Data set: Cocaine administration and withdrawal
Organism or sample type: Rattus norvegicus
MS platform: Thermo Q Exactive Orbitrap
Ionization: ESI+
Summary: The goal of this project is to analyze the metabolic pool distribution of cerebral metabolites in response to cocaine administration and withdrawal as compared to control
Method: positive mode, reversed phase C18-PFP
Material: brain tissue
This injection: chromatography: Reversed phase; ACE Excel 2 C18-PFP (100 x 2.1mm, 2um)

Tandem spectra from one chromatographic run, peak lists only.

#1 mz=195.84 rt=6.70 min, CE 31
data <- data.frame(peak_mz = c(163.93, 178.09),
  abundance = c(100, 2))

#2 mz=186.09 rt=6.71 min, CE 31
data <- data.frame(peak_mz = c(77.14, 95.12, 97.07, 103.98, 110.07, 111.15, 120.15, 123.26, 125.20, 126.17, 138.08, 139.10, 140.08, 141.18, 142.93, 144.13, 149.15, 150.16, 151.10, 153.10, 154.00, 155.00, 157.11, 158.11, 167.07, 168.08, 168.99, 170.00),
  abundance = c(10, 9, 3, 12, 75, 8, 12, 13, 4, 9, 4, 15, 11, 6, 21, 5, 7, 5, 9, 7, 10, 2, 19, 8, 91, 41, 70, 100))

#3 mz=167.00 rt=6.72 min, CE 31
data <- data.frame(peak_mz = c(81.14, 95.08, 97.19, 105.09, 107.15, 109.15, 111.17, 120.13, 121.16, 122.13, 123.03, 124.14, 125.18, 130.18, 131.14, 131.98, 133.09, 134.01, 134.99, 136.01, 137.01, 138.16, 139.16, 140.01, 148.05, 149.04, 150.09, 152.95),
  abundance = c(3, 4, 4, 5, 10, 4, 3, 37, 62, 4, 16, 6, 11, 4, 4, 3, 5, 14, 100, 8, 3, 27, 32, 3, 23, 94, 9, 3))

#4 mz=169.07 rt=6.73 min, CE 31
data <- data.frame(peak_mz = c(107.12, 109.18, 122.22, 123.13, 125.14, 136.35, 137.01, 140.25, 141.19, 149.01, 150.23, 151.10, 152.09),
  abundance = c(7, 5, 3, 17, 3, 2, 10, 6, 39, 2, 13, 100, 6))

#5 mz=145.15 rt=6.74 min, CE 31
data <- data.frame(peak_mz = c(85.10, 86.21, 99.09, 103.18, 127.04),
  abundance = c(41, 3, 26, 2, 100))

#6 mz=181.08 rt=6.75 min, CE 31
data <- data.frame(peak_mz = c(132.29, 133.19, 134.13, 135.14, 149.00, 152.10, 153.15, 162.07, 163.06, 164.07),
  abundance = c(3, 47, 71, 18, 100, 6, 3, 8, 16, 3))

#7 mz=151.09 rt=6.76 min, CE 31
data <- data.frame(peak_mz = c(89.10, 91.05, 93.14, 95.18, 104.26, 105.12, 107.09, 109.19, 121.11, 122.18, 123.13, 124.19, 131.36, 132.02, 133.06, 134.06),
  abundance = c(5, 6, 10, 4, 6, 7, 100, 62, 5, 17, 79, 5, 8, 94, 92, 8))

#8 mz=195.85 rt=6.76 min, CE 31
data <- data.frame(peak_mz = c(163.95, 177.08, 178.05),
  abundance = c(100, 2, 3))

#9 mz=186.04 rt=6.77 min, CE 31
data <- data.frame(peak_mz = c(74.06, 77.05, 95.08, 100.14, 104.14, 109.12, 110.11, 111.17, 120.12, 123.22, 125.17, 126.20, 138.05, 139.11, 140.15, 141.08, 142.85, 149.17, 151.12, 152.99, 153.99, 155.07, 157.06, 158.13, 167.10, 168.21, 169.10, 170.03),
  abundance = c(2, 6, 8, 3, 10, 2, 65, 8, 14, 14, 4, 6, 5, 15, 9, 4, 20, 7, 9, 6, 6, 3, 17, 7, 84, 51, 58, 100))

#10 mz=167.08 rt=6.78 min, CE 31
data <- data.frame(peak_mz = c(81.03, 95.19, 105.19, 107.09, 108.42, 109.07, 110.17, 111.11, 120.07, 121.10, 122.11, 123.09, 124.17, 125.07, 126.18, 130.18, 131.19, 131.92, 134.11, 134.99, 135.96, 137.20, 138.12, 139.04, 140.14, 148.06, 149.04, 150.12),
  abundance = c(4, 3, 8, 14, 3, 5, 3, 5, 54, 95, 10, 21, 14, 10, 3, 3, 5, 3, 9, 74, 8, 5, 33, 48, 10, 16, 100, 14))

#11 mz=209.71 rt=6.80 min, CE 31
data <- data.frame(peak_mz = c(139.06, 163.01, 164.05, 166.03, 167.15, 177.92, 179.98, 181.05, 182.02, 191.09, 192.06),
  abundance = c(10, 23, 7, 2, 11, 100, 4, 2, 5, 7, 8))

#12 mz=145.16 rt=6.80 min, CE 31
data <- data.frame(peak_mz = c(85.13, 86.13, 99.08, 103.14, 127.06),
  abundance = c(45, 3, 23, 2, 100))

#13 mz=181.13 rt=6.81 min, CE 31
data <- data.frame(peak_mz = c(132.20, 133.17, 134.14, 135.14, 136.20, 148.99, 152.07, 153.14, 160.93, 162.02, 163.06, 164.10),
  abundance = c(4, 60, 100, 27, 2, 75, 9, 3, 2, 9, 16, 4))

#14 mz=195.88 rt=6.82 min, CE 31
data <- data.frame(peak_mz = c(151.06, 154.07, 163.92, 177.05, 178.02, 179.05),
  abundance = c(2, 2, 100, 5, 6, 2))

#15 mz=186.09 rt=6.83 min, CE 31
data <- data.frame(peak_mz = c(77.15, 95.13, 100.15, 104.02, 110.10, 111.09, 114.12, 120.01, 123.13, 125.14, 126.19, 138.24, 139.13, 140.12, 141.08, 142.94, 144.09, 149.20, 150.45, 151.18, 153.06, 154.05, 157.09, 158.17, 167.09, 168.15, 169.08, 170.09),
  abundance = c(8, 8, 2, 11, 69, 8, 3, 13, 17, 3, 7, 6, 13, 9, 5, 25, 3, 7, 5, 10, 6, 5, 20, 9, 73, 46, 72, 100))

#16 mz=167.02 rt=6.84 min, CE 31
data <- data.frame(peak_mz = c(81.15, 95.19, 97.24, 105.15, 107.14, 109.10, 111.13, 116.24, 119.41, 120.08, 121.10, 122.28, 123.10, 124.16, 125.06, 130.12, 132.12, 133.17, 133.98, 134.99, 136.09, 137.08, 138.10, 139.14, 140.21, 148.07, 149.06, 150.01),
  abundance = c(4, 3, 4, 10, 15, 6, 6, 3, 3, 74, 97, 6, 20, 12, 14, 5, 3, 3, 12, 53, 7, 4, 34, 50, 9, 29, 100, 14))

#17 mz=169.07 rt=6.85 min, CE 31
data <- data.frame(peak_mz = c(107.11, 109.13, 122.19, 123.12, 125.10, 126.14, 137.11, 140.24, 141.15, 150.20, 151.10, 152.20),
  abundance = c(8, 7, 3, 19, 3, 2, 5, 6, 55, 16, 100, 7))

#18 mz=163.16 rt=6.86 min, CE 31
data <- data.frame(peak_mz = c(89.07, 101.10, 103.09, 105.11, 107.13, 116.18, 117.11, 118.00, 119.07, 121.13, 127.14, 129.99, 131.02, 132.03, 133.92, 135.03, 136.02, 144.13, 145.09, 146.01, 147.16, 149.23, 150.02),
  abundance = c(23, 7, 3, 6, 87, 4, 20, 24, 9, 3, 2, 6, 11, 100, 60, 8, 3, 7, 28, 11, 4, 2, 5))

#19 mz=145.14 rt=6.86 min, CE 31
data <- data.frame(peak_mz = c(85.11, 86.10, 99.09, 103.13, 127.04),
  abundance = c(45, 3, 24, 3, 100))

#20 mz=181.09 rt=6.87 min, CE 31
data <- data.frame(peak_mz = c(132.19, 133.17, 134.14, 135.12, 148.97, 152.09, 153.03, 162.06, 163.05, 164.05),
  abundance = c(3, 61, 100, 27, 35, 9, 3, 11, 23, 3))

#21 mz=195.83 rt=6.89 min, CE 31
data <- data.frame(peak_mz = c(137.19, 149.05, 150.23, 151.08, 153.16, 154.09, 163.16, 164.05, 167.19, 168.21, 177.02, 178.03, 179.03, 180.18),
  abundance = c(3, 5, 2, 4, 3, 4, 11, 100, 3, 3, 8, 13, 4, 2))

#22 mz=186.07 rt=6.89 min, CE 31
data <- data.frame(peak_mz = c(77.17, 95.04, 99.96, 104.10, 110.20, 111.11, 120.09, 123.14, 125.07, 126.03, 138.15, 139.19, 140.11, 141.05, 142.39, 143.02, 144.16, 149.14, 150.26, 151.24, 153.15, 154.16, 157.14, 158.19, 167.09, 168.20, 169.09, 170.03),
  abundance = c(5, 9, 3, 10, 52, 7, 11, 15, 3, 5, 3, 14, 10, 4, 4, 16, 2, 5, 3, 9, 5, 3, 17, 6, 69, 41, 46, 100))

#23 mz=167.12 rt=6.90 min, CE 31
data <- data.frame(peak_mz = c(95.03, 105.19, 107.11, 109.11, 110.17, 111.14, 120.07, 121.12, 122.16, 123.07, 124.07, 125.14, 126.13, 130.12, 131.14, 135.03, 136.08, 137.33, 138.15, 139.17, 140.11, 148.01, 149.05, 150.14),
  abundance = c(3, 10, 13, 6, 2, 3, 49, 91, 5, 16, 10, 16, 5, 6, 3, 18, 7, 4, 26, 39, 10, 21, 100, 16))

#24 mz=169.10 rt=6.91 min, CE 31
data <- data.frame(peak_mz = c(107.20, 109.05, 122.07, 123.13, 124.17, 126.09, 136.99, 140.15, 141.11, 150.23, 151.09, 152.09),
  abundance = c(8, 8, 2, 14, 2, 2, 4, 6, 48, 13, 100, 6))

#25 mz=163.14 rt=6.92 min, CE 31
data <- data.frame(peak_mz = c(89.16, 101.13, 103.17, 105.17, 107.08, 116.17, 117.09, 118.02, 119.06, 121.14, 127.03, 130.00, 131.01, 132.05, 133.92, 135.06, 136.05, 144.09, 145.05, 146.00, 147.11, 149.21, 149.95),
  abundance = c(26, 6, 4, 5, 100, 4, 24, 19, 10, 3, 3, 4, 10, 87, 59, 8, 3, 7, 30, 20, 5, 3, 5))

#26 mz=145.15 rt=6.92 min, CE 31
data <- data.frame(peak_mz = c(85.12, 86.12, 99.09, 103.20, 127.04),
  abundance = c(47, 3, 24, 3, 100))

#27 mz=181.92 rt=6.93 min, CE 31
data <- data.frame(peak_mz = c(133.15, 134.17, 135.11, 136.14, 149.02, 153.18, 154.17, 162.02, 163.22, 164.06, 165.13),
  abundance = c(46, 100, 37, 5, 9, 3, 7, 3, 9, 12, 2))

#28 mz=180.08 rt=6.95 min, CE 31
data <- data.frame(peak_mz = c(105.05, 109.16, 112.08, 120.21, 121.13, 122.93, 132.10, 133.11, 134.10, 135.11, 137.11, 138.18, 143.89, 145.06, 146.94, 147.98, 150.17, 151.00, 152.07, 153.09, 161.16, 162.08, 163.14),
  abundance = c(5, 2, 3, 2, 3, 3, 8, 81, 84, 19, 5, 4, 3, 5, 8, 5, 6, 52, 37, 3, 20, 59, 100))

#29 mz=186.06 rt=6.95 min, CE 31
data <- data.frame(peak_mz = c(77.08, 95.12, 97.15, 104.12, 109.46, 110.10, 111.12, 120.10, 123.14, 125.13, 126.16, 138.23, 139.10, 140.16, 141.10, 142.27, 143.06, 144.17, 149.10, 151.09, 153.02, 154.11, 157.11, 158.14, 167.08, 168.25, 169.13, 170.01),
  abundance = c(6, 10, 4, 10, 3, 54, 7, 13, 14, 5, 6, 4, 14, 8, 4, 3, 18, 3, 4, 9, 6, 3, 18, 6, 72, 45, 55, 100))

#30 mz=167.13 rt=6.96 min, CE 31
data <- data.frame(peak_mz = c(93.25, 95.17, 97.27, 105.13, 107.17, 109.16, 110.26, 111.11, 120.10, 121.07, 122.11, 123.18, 124.10, 125.11, 126.19, 130.00, 131.27, 132.06, 134.01, 134.95, 136.05, 137.02, 138.16, 139.08, 140.10, 148.18, 149.03, 150.10),
  abundance = c(5, 4, 3, 6, 12, 4, 3, 5, 48, 98, 10, 26, 9, 15, 5, 3, 3, 4, 3, 16, 3, 5, 34, 47, 11, 24, 100, 23))

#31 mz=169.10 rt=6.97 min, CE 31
data <- data.frame(peak_mz = c(107.09, 109.11, 122.28, 123.11, 137.00, 140.11, 141.12, 150.21, 151.09, 152.11),
  abundance = c(5, 7, 2, 14, 3, 4, 48, 13, 100, 5))

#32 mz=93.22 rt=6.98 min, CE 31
data <- data.frame(peak_mz = c(57.19, 75.07),
  abundance = c(14, 100))

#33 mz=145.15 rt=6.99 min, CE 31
data <- data.frame(peak_mz = c(85.14, 86.19, 99.11, 102.06, 103.21, 127.05),
  abundance = c(45, 3, 24, 2, 3, 100))

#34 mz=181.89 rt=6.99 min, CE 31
data <- data.frame(peak_mz = c(133.16, 134.13, 135.12, 136.17, 149.10, 153.10, 154.09, 162.03, 163.24, 164.04, 165.07),
  abundance = c(46, 100, 39, 6, 6, 4, 8, 3, 13, 16, 2))

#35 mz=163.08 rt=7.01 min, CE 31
data <- data.frame(peak_mz = c(89.14, 100.51, 101.20, 103.14, 105.04, 107.12, 116.11, 117.11, 118.01, 119.02, 121.22, 126.94, 130.01, 131.19, 132.05, 133.98, 135.04, 136.13, 144.09, 145.06, 146.04, 147.12),
  abundance = c(30, 2, 6, 2, 2, 100, 2, 20, 6, 7, 3, 4, 3, 9, 27, 15, 7, 3, 10, 27, 22, 4))

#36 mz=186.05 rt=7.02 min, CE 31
data <- data.frame(peak_mz = c(77.08, 95.08, 97.17, 104.09, 110.10, 111.19, 120.02, 123.17, 124.95, 126.11, 138.22, 139.16, 140.25, 141.23, 142.97, 144.11, 146.02, 149.16, 151.16, 153.07, 154.07, 155.13, 157.07, 158.12, 167.06, 168.10, 168.99, 170.08),
  abundance = c(8, 8, 3, 10, 48, 6, 12, 13, 4, 5, 5, 11, 8, 3, 19, 3, 2, 6, 8, 5, 3, 2, 16, 7, 63, 31, 58, 100))

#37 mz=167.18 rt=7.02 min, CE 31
data <- data.frame(peak_mz = c(81.14, 95.11, 97.15, 105.14, 107.16, 109.18, 110.17, 111.16, 116.10, 120.13, 121.10, 122.20, 123.14, 124.14, 125.13, 126.09, 130.15, 131.20, 132.08, 135.03, 136.13, 138.16, 139.21, 140.16, 148.25, 149.08, 150.03, 151.00),
  abundance = c(4, 5, 3, 10, 17, 5, 3, 5, 3, 44, 97, 6, 23, 9, 12, 8, 3, 4, 2, 9, 4, 27, 45, 10, 17, 100, 27, 3))

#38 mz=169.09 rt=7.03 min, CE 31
data <- data.frame(peak_mz = c(107.18, 109.19, 122.17, 123.12, 124.14, 125.19, 126.20, 133.18, 140.15, 141.22, 150.21, 151.06, 152.11),
  abundance = c(8, 9, 2, 16, 3, 2, 3, 2, 6, 54, 16, 100, 7))

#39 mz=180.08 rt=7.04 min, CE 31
data <- data.frame(peak_mz = c(105.13, 112.07, 121.17, 123.12, 132.14, 133.12, 134.14, 135.17, 136.23, 137.31, 138.21, 144.04, 145.13, 147.00, 148.08, 149.40, 150.97, 152.06, 153.07, 160.97, 162.08, 163.05, 165.13),
  abundance = c(5, 3, 3, 4, 11, 78, 72, 20, 3, 3, 3, 3, 5, 7, 4, 2, 48, 28, 3, 16, 82, 100, 4))

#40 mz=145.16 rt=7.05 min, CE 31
data <- data.frame(peak_mz = c(85.12, 86.18, 99.11, 101.99, 103.20, 126.18, 127.07, 128.08),
  abundance = c(52, 4, 26, 3, 3, 3, 100, 2))

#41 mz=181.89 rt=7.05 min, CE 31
data <- data.frame(peak_mz = c(133.15, 134.16, 135.13, 136.17, 149.02, 153.12, 154.07, 162.05, 163.06, 164.00),
  abundance = c(50, 100, 38, 6, 4, 3, 9, 3, 9, 27))

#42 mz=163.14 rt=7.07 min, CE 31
data <- data.frame(peak_mz = c(89.07, 100.59, 101.20, 103.06, 105.13, 107.08, 116.21, 117.07, 118.05, 119.09, 121.14, 127.01, 131.08, 131.94, 134.00, 135.00, 136.08, 144.04, 145.10, 145.98, 147.15),
  abundance = c(29, 3, 7, 3, 6, 100, 3, 24, 5, 10, 3, 5, 6, 18, 12, 8, 4, 7, 32, 37, 4))

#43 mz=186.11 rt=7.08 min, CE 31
data <- data.frame(peak_mz = c(77.12, 95.15, 100.20, 104.02, 110.13, 111.22, 120.05, 123.11, 125.09, 126.16, 138.08, 139.09, 140.09, 141.03, 142.33, 143.09, 144.11, 146.08, 149.08, 151.13, 153.11, 154.15, 157.06, 158.09, 167.05, 168.25, 169.13, 170.01),
  abundance = c(6, 10, 3, 12, 47, 6, 14, 12, 4, 6, 4, 11, 7, 3, 3, 16, 2, 3, 5, 8, 4, 3, 15, 4, 56, 41, 54, 100))

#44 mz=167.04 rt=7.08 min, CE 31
data <- data.frame(peak_mz = c(81.22, 95.16, 96.24, 105.04, 107.21, 109.17, 110.21, 111.15, 116.18, 119.49, 120.12, 121.09, 122.07, 123.09, 124.18, 125.18, 130.08, 131.17, 134.12, 135.16, 136.19, 137.20, 138.11, 139.12, 140.10, 148.02, 149.02, 150.16),
  abundance = c(3, 6, 3, 10, 16, 4, 3, 4, 4, 4, 61, 96, 3, 22, 10, 15, 6, 3, 3, 5, 6, 3, 31, 46, 6, 32, 100, 10))

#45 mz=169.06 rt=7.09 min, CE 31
data <- data.frame(peak_mz = c(107.18, 109.23, 122.12, 123.11, 124.15, 125.15, 126.11, 140.13, 141.10, 149.99, 151.07, 152.19),
  abundance = c(6, 8, 2, 15, 2, 2, 2, 5, 49, 11, 100, 5))

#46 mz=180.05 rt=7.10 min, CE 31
data <- data.frame(peak_mz = c(105.10, 109.29, 112.11, 120.21, 121.21, 123.12, 132.14, 133.11, 134.14, 135.18, 137.12, 138.12, 144.04, 145.02, 147.07, 147.97, 150.93, 152.16, 153.10, 160.51, 161.35, 162.08, 163.05, 165.18),
  abundance = c(6, 2, 2, 2, 2, 2, 10, 75, 58, 13, 5, 3, 3, 6, 5, 3, 49, 32, 2, 5, 24, 62, 100, 3))

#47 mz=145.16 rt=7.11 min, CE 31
data <- data.frame(peak_mz = c(85.11, 86.11, 98.20, 99.10, 102.06, 103.12, 127.03),
  abundance = c(58, 4, 2, 22, 3, 3, 100))

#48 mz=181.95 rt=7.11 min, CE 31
data <- data.frame(peak_mz = c(133.15, 134.14, 135.13, 136.10, 153.06, 154.16, 161.01, 162.13, 163.25, 163.99, 165.00),
  abundance = c(51, 100, 41, 6, 3, 9, 2, 4, 13, 34, 2))

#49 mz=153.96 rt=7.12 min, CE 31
data <- data.frame(peak_mz = c(93.17, 95.16, 97.16, 107.09, 108.20, 109.13, 110.17, 111.12, 121.07, 125.05, 126.10, 135.10, 135.97, 137.10),
  abundance = c(7, 12, 2, 10, 4, 15, 2, 3, 6, 8, 4, 47, 100, 3))

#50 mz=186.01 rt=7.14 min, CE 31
data <- data.frame(peak_mz = c(77.11, 95.16, 97.23, 104.15, 110.08, 111.13, 115.12, 120.11, 123.16, 125.15, 126.11, 138.17, 139.15, 140.11, 141.17, 142.89, 144.12, 145.98, 149.17, 150.14, 151.10, 153.21, 157.05, 158.09, 167.06, 168.17, 169.09, 170.07),
  abundance = c(5, 7, 3, 9, 43, 5, 2, 14, 10, 3, 3, 3, 12, 8, 3, 20, 3, 3, 4, 3, 9, 3, 17, 5, 58, 35, 37, 100))

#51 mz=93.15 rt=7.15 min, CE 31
data <- data.frame(peak_mz = c(57.18, 75.12),
  abundance = c(10, 100))
